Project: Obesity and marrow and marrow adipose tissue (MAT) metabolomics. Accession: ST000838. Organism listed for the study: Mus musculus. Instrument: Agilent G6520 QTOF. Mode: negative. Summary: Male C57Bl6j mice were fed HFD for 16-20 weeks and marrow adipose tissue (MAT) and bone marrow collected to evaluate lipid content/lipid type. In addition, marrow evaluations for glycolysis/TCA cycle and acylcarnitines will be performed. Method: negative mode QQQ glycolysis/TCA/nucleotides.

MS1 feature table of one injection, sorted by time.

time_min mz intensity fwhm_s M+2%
0.13 290.906 3.8e2 7 -
0.15 193.054 3.1e2 14 -
0.18 486.252 3.6e2 10 -
0.20 488.276 3.5e2 7 -
0.20 402.999 3.3e2 21 -
0.22 489.283 4.8e2 7 -
0.25 370.871 8.0e2 47 -
0.25 136.892 7.4e2 17 -
0.28 270.899 7.9e2 35 -
0.30 327.018 5.9e2 26 -
0.30 265.149 4.3e2 19 -
0.32 253.217 4.9e2 8 -
0.32 461.271 4.3e2 5 -
0.32 331.094 3.3e2 10 -
0.33 274.052 5.6e2 18 -
0.35 270.904 4.4e2 11 -
0.35 198.953 3.7e2 14 -
0.35 313.907 3.4e2 17 -
0.37 314.906 4.2e2 19 -
0.37 513.292 3.1e2 6 -
0.38 227.206 5.7e2 10 -
0.38 294.892 4.1e2 16 -
0.38 489.275 4.1e2 13 -
0.40 330.925 7.8e2 10 -
0.40 325.182 6.0e2 19 -
0.40 208.073 4.2e2 14 -
0.40 345.089 4.0e2 6 -
0.40 529.288 3.4e2 10 -
0.42 153.869 5.8e2 33 -
0.42 112.051 4.7e2 22 -
0.42 501.266 4.3e2 9 -
0.43 332.918 3.6e2 15 -
0.45 325.187 7.3e2 12 -
0.45 430.974 5.7e2 10 -
0.45 290.906 4.7e2 29 -
0.45 269.246 4.3e2 10 -
0.47 253.219 8.0e2 28 -
0.47 503.273 5.1e2 11 -
0.47 111.001 4.9e2 19 -
0.47 280.985 3.1e2 20 -
0.48 230.988 5.8e2 6 -
0.48 352.858 5.6e2 10 -
0.52 461.271 5.4e2 18 -
0.53 168.990 7.7e2 32 -
0.53 241.219 4.5e2 33 -
0.57 274.054 5.6e2 9 -
0.57 348.877 4.6e2 19 -
0.57 501.263 4.4e2 10 -
0.57 177.043 3.1e2 8 -
0.58 489.281 4.4e2 11 -
0.60 257.929 5.8e2 29 -
0.60 330.977 3.9e2 13 -
0.62 316.061 3.5e2 10 -
0.63 621.324 8.3e2 13 -
0.63 282.252 4.6e2 13 -
0.63 294.888 3.9e2 12 -
0.65 269.248 4.7e2 24 -
0.67 241.215 4.6e2 8 -
0.68 352.861 4.4e2 38 -
0.68 130.992 4.3e2 21 -
0.68 486.254 3.7e2 13 -
0.70 311.171 7.8e2 46 -
0.70 325.183 6.9e2 15 -
0.72 176.044 6.8e2 17 -
0.72 327.021 6.8e2 18 -
0.72 314.908 3.7e2 6 -
0.73 289.909 6.8e2 16 -
0.78 198.954 5.5e2 14 -
0.78 503.274 4.1e2 25 -
0.80 274.052 6.0e2 41 -
0.83 461.273 6.8e2 5 -
0.83 365.891 4.2e2 37 -
0.83 303.232 3.9e2 8 -
0.85 290.910 6.0e2 7 -
0.85 489.279 4.1e2 13 -
0.88 272.886 7.2e2 35 -
0.90 270.898 5.9e2 6 -
0.90 470.256 4.1e2 11 -
0.91 261.055 6.6e2 10 -
0.95 174.955 4.4e2 30 -
0.96 402.999 4.3e2 4 -
1.00 327.017 7.0e2 32 -
1.00 257.930 5.4e2 16 -
1.00 280.985 3.9e2 19 -
1.01 289.911 7.1e2 32 -
1.01 329.093 5.1e2 25 -
1.01 230.988 3.8e2 11 -
1.03 208.071 4.5e2 17 -
1.03 356.995 3.8e2 16 -
1.08 313.911 3.6e2 8 -
1.08 502.261 3.0e2 10 -
1.11 293.179 7.2e2 8 -
1.11 269.250 6.4e2 14 -
1.11 346.879 4.8e2 21 -
1.11 290.904 4.1e2 4 -
1.11 341.033 3.6e2 7 -
1.13 503.272 3.9e2 9 -
1.15 270.898 5.0e2 14 -
1.16 198.953 4.0e2 14 -
1.18 345.090 6.2e2 42 -
1.18 173.958 5.6e2 35 -
1.21 332.916 4.6e2 10 -
1.23 209.935 7.0e2 80 -
1.23 259.924 4.4e2 14 -
1.23 365.888 4.1e2 9 -
1.25 194.907 7.5e2 24 -
1.25 130.087 4.8e2 20 -
1.25 199.809 3.6e2 8 -
1.25 130.993 3.2e2 14 -
1.26 241.219 6.6e2 16 -
1.26 372.138 3.4e2 12 -
1.31 396.864 5.6e2 8 -
1.31 171.138 4.9e2 19 -
1.31 276.931 3.7e2 7 -
1.36 257.932 3.9e2 8 -
1.38 314.904 5.1e2 16 -
1.40 503.277 3.5e2 7 -
1.44 136.892 4.6e2 15 -
1.44 153.869 3.9e2 14 -
1.44 208.073 3.6e2 14 -
1.48 168.990 7.7e2 62 -
1.48 230.986 4.0e2 12 -
1.49 771.360 3.7e2 5 -
1.51 493.232 5.7e2 5 -
1.51 209.934 5.4e2 8 -
1.51 731.349 4.2e2 10 -
1.51 180.992 3.9e2 13 -
1.51 155.073 3.6e2 5 -
1.53 539.241 6.9e2 9 -
1.53 613.267 6.5e2 9 -
1.53 257.929 5.3e2 6 -
1.53 447.228 4.4e2 6 -
1.54 557.241 6.7e2 7 -
1.54 130.994 5.7e2 6 -
1.54 601.271 5.3e2 6 -
1.54 497.222 5.1e2 7 -
1.54 477.237 4.4e2 4 -
1.54 595.281 4.0e2 6 -
1.54 611.281 3.7e2 6 -
1.56 136.892 7.3e2 6 -
1.56 559.246 5.5e2 5 -
1.56 525.241 4.8e2 7 -
1.56 641.310 4.5e2 11 -
1.56 655.305 4.1e2 8 -
1.56 509.232 4.0e2 6 -
1.56 621.313 3.8e2 5 -
1.58 645.302 3.6e2 4 -
1.59 517.270 7.1e2 6 -
1.61 663.342 8.3e2 9 -
1.61 433.291 7.5e2 5 -
1.61 331.103 7.4e2 10 -
1.61 174.957 6.2e2 21 -
1.61 346.095 4.9e2 6 -
1.61 372.136 4.7e2 8 -
1.63 288.069 8.6e2 9 -
1.63 402.995 7.8e2 10 -
1.63 445.226 7.8e2 6 -
1.63 396.864 7.7e2 12 -
1.63 341.036 7.6e2 13 -
1.63 500.250 5.7e2 7 -
1.63 484.236 5.6e2 6 -
1.63 360.142 4.8e2 6 -
1.63 377.087 4.8e2 8 -
1.63 755.367 4.8e2 9 -
1.63 417.185 4.1e2 5 -
1.63 291.096 3.7e2 4 -
1.64 407.280 8.6e2 12 -
1.64 316.063 8.0e2 9 -
1.64 304.065 7.6e2 12 -
1.64 261.058 7.1e2 43 -
1.64 209.936 6.7e2 12 -
1.64 132.868 6.6e2 15 -
1.64 390.127 5.1e2 7 -
1.64 677.330 4.5e2 11 -
1.64 293.890 4.4e2 12 -
1.66 176.045 8.4e2 9 -
1.66 635.356 8.0e2 6 -
1.66 415.178 6.8e2 7 -
1.66 514.270 6.8e2 8 -
1.66 664.333 6.1e2 8 -
1.66 367.070 5.6e2 10 -
1.66 290.905 4.7e2 6 -
1.66 208.070 4.1e2 11 -
1.68 697.345 8.7e2 27 -
1.68 370.870 6.9e2 11 -
1.68 464.261 4.4e2 8 -
1.69 311.903 5.9e2 10 -
1.69 253.020 5.6e2 12 -
1.69 294.891 5.0e2 9 -
1.69 335.903 3.3e2 8 -
1.71 551.261 8.6e2 6 -
1.71 683.332 7.4e2 10 -
1.71 755.374 7.0e2 8 -
1.71 141.017 6.8e2 9 -
1.71 619.301 6.8e2 11 -
1.71 528.268 6.1e2 10 -
1.71 717.346 5.9e2 5 -
1.71 403.193 5.8e2 5 -
1.71 705.344 4.2e2 10 -
1.71 282.250 4.0e2 10 -
1.71 112.052 3.7e2 9 -
1.73 509.232 7.8e2 6 -
1.73 519.262 7.7e2 12 -
1.73 565.272 7.4e2 9 -
1.73 429.197 7.1e2 6 -
1.73 484.223 6.7e2 5 -
1.73 475.263 6.0e2 5 -
1.73 664.340 4.8e2 5 -
1.73 418.225 4.4e2 12 -
1.73 785.367 3.7e2 14 -
1.73 348.880 3.5e2 9 -
1.74 199.805 8.4e2 60 -
1.74 713.335 7.2e2 8 -
1.74 346.878 6.4e2 13 -
1.74 418.233 5.3e2 14 -
1.76 595.275 7.4e2 7 -
1.76 532.307 6.4e2 15 -
1.76 194.909 5.7e2 6 -
1.76 416.266 4.9e2 13 -
1.76 314.908 4.3e2 15 -
1.78 365.137 5.6e2 7 -
1.78 120.901 3.6e2 13 -
1.78 803.370 3.0e2 9 -
1.79 730.363 5.6e2 8 -
1.79 300.928 5.4e2 13 -
1.79 351.126 5.2e2 6 -
1.79 700.336 4.7e2 10 -
1.79 847.404 3.5e2 9 -
1.81 636.343 5.6e2 13 -
1.81 707.344 5.4e2 10 -
1.81 759.352 4.8e2 7 -
1.81 728.357 4.4e2 10 -
1.83 627.292 8.4e2 18 -
1.83 685.329 8.3e2 15 -
1.83 665.331 8.2e2 11 -
1.83 701.337 8.2e2 23 -
1.83 679.343 7.7e2 13 -
1.83 246.941 7.3e2 10 -
1.83 713.344 7.1e2 10 -
1.83 129.054 6.9e2 15 -
1.83 763.349 6.5e2 10 -
1.83 568.270 6.4e2 14 -
1.83 711.346 6.4e2 20 -
1.83 642.304 5.9e2 14 -
1.83 468.230 5.6e2 8 -
1.83 755.365 5.6e2 9 -
1.83 656.317 5.3e2 9 -
1.83 753.371 5.2e2 18 -
1.83 721.344 4.3e2 14 -
1.83 496.234 4.1e2 5 -
1.83 819.381 3.9e2 4 -
1.84 649.297 8.3e2 7 -
1.84 623.316 8.1e2 13 -
1.84 669.318 7.8e2 13 -
1.84 458.222 7.5e2 11 -
1.84 667.311 7.1e2 21 -
1.84 733.345 6.5e2 11 -
1.84 765.344 6.0e2 13 -
1.84 789.367 5.8e2 15 -
1.84 664.352 5.5e2 11 -
1.84 598.286 5.0e2 13 -
1.84 426.177 4.7e2 12 -
1.84 512.256 4.7e2 10 -
1.84 743.358 4.6e2 23 -
1.84 791.370 4.6e2 12 -
1.84 604.289 4.5e2 6 -
1.84 692.308 4.5e2 21 -
1.84 99.046 4.4e2 13 -
1.84 428.178 4.3e2 19 -
1.84 698.351 4.2e2 10 -
1.84 630.298 4.1e2 6 -
1.84 737.362 3.9e2 16 -
1.84 801.382 3.5e2 12 -
1.86 629.287 8.6e2 10 -
1.86 417.318 8.0e2 9 -
1.86 677.317 7.8e2 12 -
1.86 97.065 7.0e2 8 -
1.86 651.312 6.5e2 17 -
1.86 747.343 6.4e2 11 -
1.86 620.287 6.4e2 10 -
1.86 683.324 6.2e2 9 -
1.86 600.287 4.9e2 9 -
1.86 771.377 4.9e2 13 -
1.86 169.087 4.9e2 10 -
1.86 769.380 4.7e2 4 -
1.86 761.342 4.7e2 10 -
1.86 638.325 4.7e2 12 -
1.88 609.298 8.7e2 12 -
1.88 413.177 8.5e2 19 -
1.88 116.907 8.3e2 15 -
1.88 365.147 7.6e2 6 -
1.88 446.235 7.5e2 6 -
1.88 261.064 7.0e2 13 -
1.88 393.273 5.9e2 7 -
1.88 153.868 5.9e2 24 -
1.88 703.319 5.5e2 30 -
1.88 301.166 5.0e2 9 -
1.88 130.086 4.8e2 9 -
1.88 195.102 4.6e2 9 -
1.88 548.278 4.4e2 4 -
1.88 185.082 4.0e2 6 -
1.89 544.233 8.0e2 12 -
1.89 618.273 7.7e2 15 -
1.89 653.320 7.0e2 14 -
1.89 435.220 6.8e2 7 -
1.89 269.141 6.5e2 10 -
1.89 299.149 6.5e2 8 -
1.89 271.121 6.1e2 4 -
1.89 347.169 5.8e2 18 -
1.89 584.276 5.5e2 23 -
1.89 125.097 5.2e2 13 -
1.89 492.248 4.7e2 7 -
1.89 596.285 4.2e2 13 -
1.89 719.338 4.2e2 12 -
1.89 127.041 3.2e2 11 -
1.89 606.317 3.0e2 6 -
1.91 403.191 8.3e2 9 -
1.91 351.127 6.2e2 6 -
1.91 277.146 5.7e2 10 -
1.91 337.137 5.4e2 10 -
1.91 660.301 4.8e2 20 -
1.91 87.009 4.7e2 8 -
1.91 241.220 4.4e2 8 -
1.91 440.181 4.2e2 11 -
1.93 579.280 8.1e2 8 -
1.93 227.203 7.7e2 12 -
1.93 241.112 7.2e2 7 -
1.93 591.283 7.1e2 7 -
1.94 269.248 5.5e2 7 -
1.96 715.331 5.9e2 13 -
1.96 669.327 5.2e2 17 -
1.96 303.233 4.6e2 18 -
1.96 157.122 3.9e2 10 -
1.96 112.052 3.8e2 7 -
1.98 391.194 8.4e2 5 -
1.99 353.142 5.5e2 7 -
2.03 208.933 7.2e2 4 -
2.04 542.239 4.7e2 5 -
2.06 618.269 8.7e2 13 -
2.06 655.315 7.6e2 5 -
2.06 444.183 4.8e2 7 -
2.06 363.164 4.1e2 11 -
2.06 484.216 4.1e2 8 -
2.06 701.312 3.5e2 4 -
2.07 579.272 6.7e2 10 -
2.07 504.216 5.6e2 13 -
2.07 343.121 4.5e2 4 -
2.09 544.249 6.4e2 10 -
2.09 661.300 6.0e2 7 -
2.11 453.200 8.4e2 8 -
2.11 805.376 3.2e2 5 -
2.12 574.240 7.3e2 10 -
2.12 639.323 4.2e2 9 -
2.12 530.230 4.2e2 9 -
2.12 653.313 4.0e2 8 -
2.14 381.141 8.3e2 11 -
2.14 500.207 7.0e2 13 -
2.14 486.216 5.8e2 9 -
2.14 458.193 4.3e2 6 -
2.14 604.280 3.4e2 6 -
2.16 355.149 8.7e2 9 -
2.16 629.283 8.2e2 9 -
2.16 553.240 6.3e2 5 -
2.16 367.141 5.9e2 11 -
2.16 449.215 5.3e2 4 -
2.16 607.283 4.2e2 10 -
2.17 473.211 8.6e2 7 -
2.17 309.110 4.7e2 6 -
2.17 655.318 4.7e2 7 -
2.17 955.976 4.2e2 8 -
2.17 745.341 3.6e2 10 -
2.19 315.112 8.6e2 10 -
2.19 325.109 6.2e2 8 -
2.19 587.336 4.3e2 11 -
2.19 460.189 4.0e2 7 -
2.19 372.147 3.8e2 10 -
2.21 261.058 6.9e2 20 -
2.21 632.282 5.9e2 12 -
2.21 417.177 5.3e2 11 -
2.22 357.139 8.6e2 11 -
2.22 563.255 7.8e2 13 -
2.22 560.258 5.8e2 8 -
2.22 620.281 5.5e2 12 -
2.22 124.008 5.0e2 9 -
2.22 375.196 3.4e2 9 -
2.24 679.304 8.5e2 6 -
2.24 329.126 7.8e2 6 -
2.24 677.300 7.3e2 8 -
2.24 765.354 6.9e2 7 -
2.24 751.351 6.8e2 4 -
2.24 671.317 6.5e2 6 -
2.24 546.251 5.4e2 7 -
2.26 709.318 7.8e2 6 -
2.26 661.311 7.8e2 6 -
2.26 721.320 6.9e2 5 -
2.26 299.113 4.1e2 8 -
2.27 565.269 7.7e2 6 -
2.36 272.885 7.8e2 60 -
2.36 154.948 3.2e2 7 -
2.39 282.251 7.4e2 12 -
